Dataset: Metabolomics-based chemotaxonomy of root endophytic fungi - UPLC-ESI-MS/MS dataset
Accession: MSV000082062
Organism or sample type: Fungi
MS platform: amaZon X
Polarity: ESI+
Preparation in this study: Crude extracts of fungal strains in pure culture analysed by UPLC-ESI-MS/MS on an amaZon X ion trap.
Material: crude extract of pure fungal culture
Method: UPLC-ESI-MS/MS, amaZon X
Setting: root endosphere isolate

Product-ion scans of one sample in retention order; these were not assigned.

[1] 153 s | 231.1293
135.0798:100 213.1315:75 185.1257:39 189.1207:39 203.1103:37 212.1323:34 161.0918:27 175.1838:26 187.1008:22 121.0898:21 201.0632:19 173.0526:19 195.1008:18 181.0415:17 170.9532:17 198.0504:13 202.0060:12 157.0141:12

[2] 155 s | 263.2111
245.1128:100 227.1442:47 199.1411:38 189.0773:30 177.0858:26 207.0860:23 217.1236:23 243.1005:21 203.1126:16 143.0819:14 105.0758:13 185.1009:13 201.0572:13 173.0972:12 145.0755:12 161.1188:11 147.0750:10 163.1126:9

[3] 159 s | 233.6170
175.1015:100 173.0929:48 215.1094:44 157.1635:9 187.0894:9 191.1036:7 189.1310:6 145.0710:5 213.0714:5 163.0990:4 159.1151:4 119.1132:3

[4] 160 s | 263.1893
245.1033:100 227.1103:69 199.1014:62 217.0830:41 243.1016:35 189.0838:33 207.0592:31 235.0633:26 163.0565:26 203.0877:25 177.0846:25 185.1242:25 244.0870:23 161.0543:19 159.0652:18 231.0963:18 209.1378:18 220.0296:18

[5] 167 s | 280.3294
208.0823:100 187.0558:71 205.0674:58 202.0807:50 177.0910:34 179.0776:31 161.0778:28 248.0817:23 178.1154:21 159.0797:20 220.0733:18 176.0764:16 163.1062:15 186.1095:15 262.0703:12 249.0134:11 204.0982:10 206.0561:10

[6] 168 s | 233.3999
175.1151:100 173.0699:54 215.1212:48 187.1017:18 203.1250:18 213.1176:16 189.1000:15 157.1265:11 135.1486:10 188.1405:9 163.1406:8 145.0524:8 191.0640:7 123.1306:7 121.1138:6 201.9984:5 141.9831:5 161.1633:4

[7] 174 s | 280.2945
208.0745:100 205.0752:53 187.0873:52 177.1045:43 202.0574:41 248.0262:35 161.0753:27 179.0703:20 159.0854:19 220.0756:19 163.0849:19 176.1037:15 178.0990:14 186.1490:11 249.0434:10 204.0897:10 209.0789:10 231.0550:10

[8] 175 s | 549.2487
439.0347:100 531.0241:65 438.0586:57 440.0032:29 530.0273:27 531.9751:21 521.0073:20 519.9949:19 504.9857:19 502.9918:12 451.0278:12 506.9855:9 479.0035:8 501.9957:8 477.9232:8 452.0242:7 411.0075:7 505.9743:7

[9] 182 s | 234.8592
175.0875:100 215.1175:57 173.1190:49 217.1358:24 189.1235:15 176.1449:13 161.1343:9 187.1287:9 157.1043:9 216.1332:7 199.1191:6 147.0912:5 191.1424:5 111.1165:5 163.1472:5 133.0576:5 149.1245:5 174.1023:4

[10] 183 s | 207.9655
189.1043:100 188.0120:80 190.9543:56 178.1113:34 161.0911:31 160.0739:29 148.0191:28 177.9179:21 174.9908:15 191.1430:15 204.8275:14 130.1153:13 135.0527:11 176.0755:11 136.1415:9 164.0536:8 133.0220:6 123.0525:5

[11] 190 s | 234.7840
175.1067:100 173.0668:56 215.1223:46 217.1332:16 189.1186:9 187.0867:8 176.0785:8 161.1175:7 191.0895:7 157.0714:6 174.0319:6 216.0806:6 159.0953:6 119.1350:4 205.0926:4 145.0679:4 123.0817:4

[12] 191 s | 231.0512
213.0837:100 135.1452:85 185.1211:83 173.1085:82 203.1059:66 211.0849:57 161.1620:54 188.0661:43 198.0703:40 189.1204:34 174.0577:31 201.0768:30 157.1139:27 119.1045:26 181.0260:25 145.0252:23 195.0689:23 170.1610:20

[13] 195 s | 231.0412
213.0602:100 161.0907:49 185.0867:40 212.0903:40 211.1116:35 201.9830:33 203.1381:29 187.1358:28 135.1014:27 181.1502:26 189.0722:26 157.1053:18 187.9470:17 147.0485:15 198.0689:15 173.0681:15 144.9313:15 171.0688:11

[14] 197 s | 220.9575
201.0750:100 175.0947:32 147.1411:21 197.0759:17 202.0422:13 176.9674:12 178.9995:12 121.0637:10 159.0527:10 202.9451:9 203.2599:9 191.8965:8 161.1106:7 218.9586:7 192.1633:7 118.0755:6 133.1467:6 191.0476:6

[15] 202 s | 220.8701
159.0834:100 201.0143:56 204.0356:47 193.0242:43 202.8570:43 163.0642:35 203.0912:34 149.1584:33 135.1349:33 119.1312:30 147.1384:24 175.2068:22 124.8340:22 190.9823:20 111.0769:19 163.9908:19 119.9975:18 165.0606:17

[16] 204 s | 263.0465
245.1471:100 227.1257:92 199.1781:58 207.0989:54 177.0665:45 189.1630:37 185.1365:37 217.1481:35 161.0737:28 157.1279:27 203.1085:26 243.1124:26 220.0293:24 163.0890:21 145.1086:21 159.0550:20 233.9633:18 209.1844:18

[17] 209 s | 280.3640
205.0738:100 261.0638:88 220.0818:32 179.0822:32 208.0798:24 187.0731:21 262.0916:21 263.0931:20 180.0547:19 161.0325:19 177.0365:18 173.1118:16 231.0938:15 202.0392:15 159.0733:14 219.1322:13 221.0498:12 235.0324:12

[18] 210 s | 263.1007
245.1146:100 243.0786:47 217.1121:37 227.0953:36 189.0971:29 185.1249:23 199.1086:23 203.0634:18 149.0506:17 233.1134:16 207.1315:16 175.1396:15 157.0791:14 187.0730:14 220.1919:14 215.0947:13 235.0047:13 219.1279:13

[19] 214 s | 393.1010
300.0993:100 375.0692:41 216.0451:31 361.1141:23 301.0618:18 333.1106:9 217.0681:7 373.1672:7 343.1064:7 376.1346:5 149.0339:5 268.1933:4

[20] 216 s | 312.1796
284.0691:100 266.0383:66 248.0863:20 192.0824:10 285.0558:9 277.0072:6 207.9878:5 267.1467:5 253.0823:5 275.0817:5 249.0610:4 241.0644:4 175.0689:3 276.0042:3 293.9683:3

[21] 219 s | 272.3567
254.1346:100 255.0889:13 235.1335:12 253.0332:11 234.0979:8 200.9922:7 159.1037:7 173.1238:6 144.0423:5 187.1036:4 160.0952:4 226.0693:3 252.1039:3 200.0584:3

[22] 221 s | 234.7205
175.1474:100 173.1017:55 215.0977:50 189.1272:12 217.1342:10 187.1192:9 176.1135:9 157.1333:7 205.0854:7 216.1135:7 161.1031:7 174.1609:6 191.1003:6 159.1589:3 135.1430:3 147.1874:3

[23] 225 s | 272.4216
254.1297:100 253.0843:95 255.0195:52 174.0077:18 229.1024:17 244.0160:16 231.0709:16 144.0170:14 236.9974:14 149.0913:13 171.1200:13 227.0260:12 201.0593:12 215.0337:11 183.0841:11 212.2009:10 211.0461:9 161.0698:9

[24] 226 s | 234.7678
175.1098:100 215.1111:55 173.0973:55 217.1399:14 189.1163:14 187.1267:14 205.1027:10 161.1269:10 176.0768:9 157.0931:8 191.1011:7 216.1471:6 135.1713:6 159.1228:6 174.1375:5 145.1165:5 147.0988:5 123.0726:4

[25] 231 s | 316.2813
215.0707:100 298.1268:67 256.1009:47 257.0953:40 197.1019:37 239.0777:32 238.0966:27 247.1088:25 229.1034:22 211.1151:18 299.1593:17 227.0806:16 214.1373:12 274.0970:11 297.1816:11 270.1050:10 255.1397:9 159.1255:8

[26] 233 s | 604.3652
489.1713:100 461.1635:23 490.1647:20 360.1459:11 586.0190:10 326.2229:10 584.9961:8 587.2614:6 557.8608:6 507.1541:5 444.1471:5 569.2373:5 559.7424:5 342.1248:5 462.1668:5 327.0565:5 586.9904:5 261.0590:5

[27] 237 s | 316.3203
298.0878:100 299.1113:85 197.0871:76 215.0742:74 271.0554:67 239.0774:63 256.1373:59 255.1453:58 257.0977:52 229.1042:50 247.0627:47 227.0768:42 214.0734:41 297.0844:39 211.0884:25 270.0507:25 238.1464:20 278.9842:18

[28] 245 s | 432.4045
403.1024:100 415.1669:66 404.1270:13 416.2025:10 337.1759:6 396.2054:6 413.1671:6 355.1862:4 387.0577:4 414.1873:4 331.9937:3 373.2243:3

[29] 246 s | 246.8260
227.1007:100 217.0999:61 229.0587:55 189.0765:42 201.1079:36 211.1190:36 159.0746:34 187.1732:28 185.1176:26 199.0864:24 203.0516:22 173.1457:21 120.0819:21 171.1890:17 218.1759:16 215.1374:14 145.1093:13 161.1028:13

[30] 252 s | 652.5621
440.1903:100 244.0665:69 441.1642:22 409.2560:10 245.0928:10 227.0773:3 606.9431:3

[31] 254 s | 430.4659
413.1440:100 395.1550:86 396.1385:30 414.1492:23 335.1614:19 415.2150:13 317.0669:13 411.1911:12 377.1236:8 359.0992:8 378.1091:7 318.1038:7 339.9986:6 275.1321:6 372.1111:5 397.1262:4 298.8830:4 393.1764:4

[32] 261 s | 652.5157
369.0764:100 440.1810:63 244.1277:53 370.0982:29 305.0520:27 635.0784:26 441.1698:23 616.1129:22 427.2406:21 371.0966:19 607.9326:19 634.0272:17 606.0054:16 589.0745:15 548.1392:12 245.0469:12 589.8398:11 307.0601:11

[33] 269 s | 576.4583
461.2255:100 326.1744:75 251.1414:66 211.1512:39 183.1643:26 462.2331:17 327.1475:12 439.2383:10 252.1149:7 558.3463:7 433.2806:6 223.2612:6 558.0262:6 393.2079:5 463.2455:5 392.0713:4 440.2372:3 536.9161:3

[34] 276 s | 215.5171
197.0998:100 169.0826:14 182.0724:12 157.1414:8 187.1472:6 198.1363:5 155.1237:4 194.9915:4

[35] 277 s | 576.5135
461.2299:100 326.2036:55 251.1449:54 439.2421:29 183.1685:28 327.1739:27 301.0960:24 211.1509:24 462.1695:23 557.0312:20 558.0852:18 223.1069:16 252.1170:15 298.0757:15 314.0686:14 433.2883:14 299.1187:13 297.0851:13

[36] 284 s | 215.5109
196.0851:100 197.1544:37 172.1035:18 198.0838:17 171.0705:10 157.1466:9 182.0564:7 185.9593:6 155.1179:5 143.0847:4 187.1216:4 198.9890:4 186.9261:4 204.0207:3

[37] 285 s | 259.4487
231.1053:100 217.0955:29 213.1426:14 232.0881:12 241.1175:10 195.1001:5

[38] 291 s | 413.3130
395.1195:100 317.1386:34 396.1101:25 377.1364:12 335.1409:11 359.1515:9 318.1566:7 275.1032:5 349.1520:5 336.1655:4 397.0978:3

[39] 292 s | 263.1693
233.1130:100 215.1267:86 245.0954:52 243.1077:34 225.1428:33 203.0738:27 201.0938:21 227.1381:18 199.1269:16 216.1480:15 217.1578:12 197.1747:11 234.1533:11 198.1134:11 189.0924:9 219.0709:8 159.0804:8 177.0585:7

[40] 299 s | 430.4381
413.1317:100 414.1142:28 395.1417:13 396.1379:6 377.1886:5 317.1733:4 415.1579:4

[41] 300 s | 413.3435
395.1199:100 317.1066:47 377.1379:28 335.1257:24 275.1321:16 299.1422:15 396.1814:14 394.1550:12 318.1386:10 333.0634:8 367.1470:8 353.1358:7 349.1785:7 257.1191:7 319.0810:7 355.1496:6 359.1135:6 378.1013:6

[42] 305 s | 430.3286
413.1233:100 311.0892:52 414.1007:24 313.1329:21 411.1411:20 395.1343:17 269.0986:13 393.1280:8 377.1575:7 312.0320:6 241.1456:5 412.0557:5 295.1297:4 317.1408:4 329.1891:4 396.1427:4 243.1458:4 271.1328:3

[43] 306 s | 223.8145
205.0367:100 179.0806:29 147.1156:15 191.0157:12 206.0638:8 177.0945:7 173.0175:7 181.1061:6 145.0377:4

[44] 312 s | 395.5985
349.1486:100 377.1319:78 289.1292:51 271.1292:50 287.1516:39 299.1157:37 367.1521:31 335.1691:30 313.1335:28 353.1250:21 317.1066:21 350.1265:17 272.1320:15 378.1260:14 333.1583:13 288.1843:13 351.1451:11 290.1591:11

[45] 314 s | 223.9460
205.0227:100 179.0807:38 191.0338:11 151.1179:11 183.1156:10 119.0484:9 178.0569:8 207.0252:8 147.0574:8 161.1013:7 195.1686:6 109.1078:6 193.0846:6 167.0217:6 165.1860:5 123.0564:5 164.1153:4 173.0824:4

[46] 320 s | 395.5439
377.1581:100 349.1202:96 335.0933:65 271.1267:58 378.1837:47 359.1387:43 289.1452:42 287.1172:37 350.1989:33 317.1094:32 319.1573:28 299.1061:25 275.1445:25 313.0838:24 353.1628:23 367.1791:21 376.1467:21 333.1727:19

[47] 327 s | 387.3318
369.1291:100 327.1057:25 309.1474:24 370.1405:21 351.1474:21 345.1138:19 287.1198:15 269.1314:11 285.1611:10 329.0985:9 328.1064:8 330.1097:7 267.1222:6 333.0886:6 288.1725:5 301.0959:5 249.0622:4 310.1062:4

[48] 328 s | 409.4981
309.0407:100 391.1304:57 372.9675:28 351.0561:27 337.1180:25 365.2026:23 282.0193:22 281.0431:20 364.1205:16 373.2060:15 374.2251:14 283.1232:14 393.0232:13 393.9765:12 366.2108:12 310.1347:11 263.1669:11 349.0619:11

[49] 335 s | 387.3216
369.1464:100 329.1071:18 370.1206:16 327.1438:16 351.1168:16 287.1198:13 309.1629:12 345.1556:8 269.1392:7 367.1725:6 285.1754:6 301.1223:4 328.1766:4 333.1698:3

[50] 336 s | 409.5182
309.0928:100 391.1006:67 310.0898:18 394.0674:17 308.1001:14 349.1076:12 392.0909:12 323.0723:11 337.0607:11 351.0314:11 365.0784:10 281.0298:8 363.1201:7 390.1612:6 373.1861:6 291.1050:6 393.1453:6 311.1176:5

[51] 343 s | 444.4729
427.1089:100 409.0904:54 410.1064:23 428.0837:20 425.1656:20 426.1586:10 411.1237:9 391.1447:8 408.3256:5 311.1002:5 330.0564:4 331.2002:4 287.0789:4 383.1720:4 407.1189:4 369.1131:3 243.0811:3 385.1552:3

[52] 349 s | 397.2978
379.1374:100 301.1635:48 315.1478:29 319.1469:28 343.1633:27 361.1537:20 380.1857:19 349.1609:18 377.1944:15 302.1699:15 259.1626:14 273.1656:11 283.1227:11 331.1797:10 333.2199:9 351.1707:9 344.1061:8 362.1606:7

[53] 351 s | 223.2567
181.1157:100 205.0981:71 193.0155:65 179.0874:50 203.1378:48 165.2105:42 206.0844:38 111.0186:31 191.0471:19 135.0845:16 161.0840:15

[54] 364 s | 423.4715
405.1690:100 406.1559:31 387.1352:12 404.1989:8 335.1092:7 368.9782:5 407.1263:5 293.0643:5 311.0702:4 333.2890:4 309.1944:4 295.0732:3 332.1475:3

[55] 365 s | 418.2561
365.1611:100 399.1252:37 401.1696:14 383.1452:14 400.1250:13 381.1664:12 245.1112:11 366.1246:9 273.1099:8 382.2530:5 321.0957:3 353.2109:3 354.1122:3 371.1005:3

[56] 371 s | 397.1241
379.1457:100 301.1415:76 331.1406:44 343.1589:41 315.2122:36 361.1631:27 319.1495:24 333.1587:18 380.1355:17 283.1577:14 302.1261:14 332.1429:13 377.1578:13 344.1278:11 291.1914:9 316.1595:9 273.1762:8 351.1537:8

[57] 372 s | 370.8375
341.1633:100 353.1493:52 121.1011:29 164.1229:28 259.1411:23 342.1578:21 310.1297:10 150.0844:10 351.1279:10 354.1263:9 292.1136:6 161.0491:6 335.1180:6 311.2025:6 293.2160:4 165.1422:4 122.0634:4 296.1235:4

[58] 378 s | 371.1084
353.1410:100 259.0914:46 354.1384:30 335.1408:15 260.1079:11 265.1389:6 309.1641:5 311.1496:5 307.1575:5 351.1211:5 217.0941:5 267.1828:4 325.0991:4 293.0473:4 296.1226:4 289.0908:4 317.1136:4 297.1061:3

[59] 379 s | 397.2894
379.1294:100 361.1538:55 301.1087:30 343.1917:26 380.1900:23 333.1495:23 367.2055:19 351.1553:18 285.1318:17 319.1386:16 378.1209:16 315.1150:13 287.0964:12 283.1155:11 243.1189:10 331.1455:9 377.1323:9 316.0939:9

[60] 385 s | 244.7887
215.1271:100 201.1237:25 225.1187:16 216.1546:13 227.1197:12 209.0923:10 199.0948:5 226.1456:4 173.0612:4 197.1277:3

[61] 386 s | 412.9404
395.1258:100 369.1245:92 393.1697:42 396.1122:20 370.1177:13 355.1052:13 337.1352:12 375.1832:12 333.1553:10 377.1478:9 227.1233:9 351.1652:9 353.1378:9 339.1851:8 394.1750:8 297.1394:8 379.1057:8 367.1655:7

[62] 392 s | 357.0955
245.1347:100 227.1534:51 337.1400:27 201.1075:27 339.1522:23 209.1301:20 246.1411:12 311.1694:11 315.1305:10 297.1581:8 258.0734:6 203.1227:6 202.1010:6 183.1101:5 299.1085:5 173.1451:5 319.0861:5 338.1601:4

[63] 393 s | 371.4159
353.1436:100 313.1151:30 271.1374:27 354.1229:21 329.1500:12 311.1575:11 253.1519:9 293.1558:8 314.1378:6 335.1252:6 272.1459:5 295.0967:5 283.1557:5 243.1037:4 325.1386:4 251.1540:4 269.2281:4 323.1167:3

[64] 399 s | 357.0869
337.1173:100 338.0800:20 258.0805:16 339.1263:14 319.1175:12 243.1425:6 259.0553:5 245.0782:4 295.1687:4 240.1378:3 311.1703:3

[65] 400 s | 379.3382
361.1309:100 333.1327:55 301.1025:45 343.1388:40 319.0921:34 332.1712:33 335.1672:31 360.1857:25 291.1807:24 305.1735:21 351.1927:20 337.1765:19 307.1021:17 315.1210:17 302.1138:15 283.0874:13 275.1934:13 362.1130:13

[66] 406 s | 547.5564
420.0136:100 422.0348:41 420.9954:23 360.0258:22 362.0392:11 460.0461:11 292.9496:9 232.9748:7 462.0124:6 299.9689:4 234.9120:4 360.9947:4

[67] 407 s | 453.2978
285.1281:100 435.1506:80 353.1044:69 352.1624:64 369.0995:52 302.1138:45 337.1194:43 437.1644:43 436.1704:38 351.0892:37 433.0872:37 434.2210:32 351.8360:30 416.1363:30 295.1194:27 409.1783:25 391.2769:23 286.1924:22

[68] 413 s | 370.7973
353.1508:100 311.1133:30 293.1158:16 351.1904:14 329.1456:14 271.1216:11 269.1544:10 313.1324:9 335.0892:7 283.0830:7 295.0970:6 251.0825:6 275.1151:5 239.1080:5 323.1912:4 253.1000:4 283.2601:4 325.1433:4

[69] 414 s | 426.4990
407.2070:100 409.1257:96 391.1444:70 408.1932:33 410.2066:24 373.1613:21 329.2018:20 392.1550:16 331.2220:15 349.1975:12 345.1663:10 363.1857:8 330.1840:5 391.8088:5 409.6924:5 347.1152:5 393.1315:4 374.1978:4

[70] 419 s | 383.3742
365.1639:100 223.1626:74 283.1422:68 325.1444:63 323.1907:30 305.1730:27 366.1260:23 307.1463:21 347.1559:20 261.1442:18 271.1190:15 284.1437:14 224.1351:13 245.1537:12 326.1449:12 227.1055:11 279.1609:11 337.1519:10

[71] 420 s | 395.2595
377.1473:100 349.1476:65 335.1723:36 359.1769:34 378.1559:27 317.1633:22 299.1110:22 243.0910:18 353.1710:17 350.0654:16 271.1027:15 331.2000:15 229.1008:13 376.1683:13 337.1765:13 291.1357:12 360.1985:12 333.1490:11

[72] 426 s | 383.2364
283.1911:100 365.1677:99 325.1846:90 223.1586:80 363.1706:51 323.1848:30 347.1615:24 345.1591:23 305.1506:23 307.1521:23 261.1718:18 255.1079:16 271.1327:16 301.1513:15 364.1622:13 227.1649:13 317.1740:12 321.1749:12

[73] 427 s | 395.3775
377.1662:100 378.2130:25 331.1700:24 359.1899:22 349.1803:19 243.1536:19 335.1862:18 351.1818:18 337.1462:16 376.1623:14 293.1268:14 307.2033:12 291.1325:11 317.1602:11 255.1255:10 350.2032:10 333.1495:10 277.1501:9

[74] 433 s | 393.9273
375.1593:100 347.1737:29 376.1704:23 357.1581:22 333.1508:22 377.1536:16 287.1461:12 329.1874:11 348.1406:8 315.1278:7 331.2043:6 351.1364:6 289.1712:6 358.1956:6 305.2452:6 349.1242:6 281.1678:5 263.1385:5
